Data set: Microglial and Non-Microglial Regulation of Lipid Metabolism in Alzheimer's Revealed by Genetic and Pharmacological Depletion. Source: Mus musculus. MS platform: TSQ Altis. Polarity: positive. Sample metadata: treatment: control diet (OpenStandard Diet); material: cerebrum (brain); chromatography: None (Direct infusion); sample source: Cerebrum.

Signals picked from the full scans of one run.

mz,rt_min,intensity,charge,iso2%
943.3,6.13,2.7e5,-,-
876.0,6.13,2.6e5,-,-
930.1,6.13,2.5e5,-,-
675.3,6.15,4.5e5,-,-
822.0,6.15,4.0e5,-,-
708.2,6.15,3.3e5,-,-
669.0,6.15,3.1e5,-,-
877.7,6.15,2.9e5,-,-
904.3,6.15,2.9e5,-,-
963.0,6.15,2.8e5,-,-
952.4,6.15,2.4e5,-,-
935.8,6.16,1.1e6,-,-
938.2,6.16,4.0e5,-,-
601.1,6.16,2.9e5,-,-
617.1,6.16,2.8e5,-,-
882.3,6.16,2.8e5,-,-
867.7,6.16,2.7e5,-,-
727.2,6.16,2.6e5,-,-
690.6,6.16,2.6e5,-,-
637.9,6.16,2.5e5,-,-
951.8,6.16,2.5e5,-,-
699.4,6.17,6.8e5,-,-
900.6,6.17,3.5e5,-,-
898.6,6.17,3.5e5,-,-
844.3,6.17,3.5e5,-,-
647.5,6.17,3.2e5,-,-
933.7,6.17,2.7e5,-,-
964.4,6.17,2.7e5,-,-
863.8,6.19,5.5e5,-,-
749.9,6.19,3.9e5,-,-
824.8,6.19,3.4e5,-,-
909.6,6.19,2.8e5,-,-
991.3,6.19,2.7e5,-,-
996.9,6.19,2.6e5,-,-
702.6,6.19,2.5e5,-,-
719.9,6.19,2.4e5,-,-
913.8,6.20,6.0e5,-,-
722.9,6.20,5.8e5,-,-
731.4,6.20,4.0e5,-,-
684.4,6.20,3.9e5,-,-
866.3,6.20,3.1e5,-,-
873.8,6.20,2.9e5,-,-
963.4,6.20,2.7e5,-,-
638.8,6.20,2.7e5,-,-
650.9,6.20,2.6e5,-,-
689.0,6.21,4.8e5,1,-
687.8,6.21,3.9e5,-,-
940.0,6.21,3.5e5,-,-
916.0,6.21,2.9e5,-,-
651.9,6.21,2.8e5,-,-
978.8,6.21,2.8e5,-,-
953.6,6.21,2.7e5,-,-
990.0,6.21,2.6e5,-,-
655.7,6.23,3.6e5,-,-
937.8,6.23,3.5e5,-,-
654.5,6.23,3.1e5,-,-
910.5,6.23,3.0e5,-,-
676.0,6.23,2.6e5,-,-
993.5,6.23,2.5e5,-,-
602.1,6.23,2.5e5,-,-
852.6,6.24,5.3e5,-,-
703.4,6.24,4.5e5,-,-
631.2,6.24,3.5e5,-,-
707.1,6.24,2.9e5,-,-
647.7,6.24,2.7e5,-,-
902.9,6.24,2.6e5,-,-
678.0,6.24,2.5e5,-,-
914.3,6.25,3.5e5,-,-
920.3,6.25,2.7e5,-,-
955.6,6.25,2.6e5,-,-
826.8,6.27,3.8e5,-,-
619.1,6.27,2.8e5,-,-
732.8,6.27,2.6e5,-,-
614.1,6.27,2.6e5,-,-
691.0,6.27,2.6e5,-,-
934.0,6.27,2.5e5,1,-
914.8,6.28,4.7e5,-,-
888.0,6.28,3.0e5,-,-
949.9,6.28,2.7e5,-,-
663.9,6.28,2.5e5,-,-
940.5,6.28,2.5e5,-,-
660.7,6.28,2.5e5,-,-
843.7,6.29,3.3e5,-,-
902.2,6.29,2.6e5,-,-
673.0,6.31,4.6e5,-,-
641.5,6.31,4.3e5,-,-
675.5,6.31,4.1e5,1,-
640.2,6.31,3.5e5,-,-
704.7,6.31,3.1e5,-,-
731.9,6.31,2.8e5,-,-
981.3,6.31,2.7e5,-,-
909.2,6.31,2.5e5,-,-
995.8,6.31,2.4e5,-,-
778.9,6.32,7.8e5,-,-
653.0,6.32,4.4e5,-,-
612.4,6.32,4.2e5,-,-
942.4,6.32,3.6e5,-,-
941.6,6.32,3.5e5,-,-
613.1,6.32,3.2e5,-,-
661.7,6.32,2.5e5,-,-
